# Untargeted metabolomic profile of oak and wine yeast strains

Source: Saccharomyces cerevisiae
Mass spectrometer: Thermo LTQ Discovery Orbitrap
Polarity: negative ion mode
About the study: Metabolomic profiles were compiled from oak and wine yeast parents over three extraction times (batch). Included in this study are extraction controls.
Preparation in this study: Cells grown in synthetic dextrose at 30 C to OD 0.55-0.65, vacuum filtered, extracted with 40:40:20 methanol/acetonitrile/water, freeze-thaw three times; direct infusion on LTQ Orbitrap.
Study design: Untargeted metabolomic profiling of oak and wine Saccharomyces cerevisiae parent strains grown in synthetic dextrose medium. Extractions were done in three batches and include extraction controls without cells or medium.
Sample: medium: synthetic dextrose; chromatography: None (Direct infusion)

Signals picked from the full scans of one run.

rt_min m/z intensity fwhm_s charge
0.12 116.072 4.4e4 12 -
0.12 243.196 3.8e4 5 -
0.13 656.443 1.9e5 2 -
0.13 171.139 1.8e5 9 -
0.13 164.033 1.3e5 5 -
0.13 98.965 1.2e5 7 -
0.13 164.045 1.1e5 4 -
0.13 164.090 9.6e4 5 -
0.13 164.040 8.6e4 2 -
0.13 314.877 5.0e4 6 -
0.14 96.960 1.4e7 7 -
0.14 98.956 6.2e5 8 -
0.14 89.025 5.8e5 14 -
0.14 330.851 3.3e5 7 -
0.14 234.878 1.6e5 8 -
0.14 199.170 1.6e5 9 -
0.14 253.217 1.2e5 8 -
0.14 87.009 1.1e5 15 -
0.14 299.259 1.1e5 11 -
0.14 466.773 1.1e5 6 -
0.14 311.168 8.7e4 9 -
0.14 428.818 8.1e4 4 -
0.14 292.895 5.7e4 5 -
0.14 196.932 5.6e4 7 -
0.14 332.846 4.6e4 6 -
0.14 272.089 4.5e4 11 -
0.14 655.081 4.4e4 5 -
0.14 118.051 4.3e4 8 -
0.14 81.953 3.9e4 8 -
0.14 194.928 3.6e6 7 -
0.14 79.958 1.4e6 5 -
0.14 227.202 1.2e6 8 1
0.14 71.014 2.6e5 12 -
0.14 655.786 2.3e5 3 -
0.14 281.248 2.0e5 8 1
0.14 97.960 1.0e5 8 -
0.14 163.974 1.0e5 5 -
0.14 130.088 6.5e4 10 -
0.14 233.883 5.1e4 7 -
0.14 127.051 3.4e4 6 -
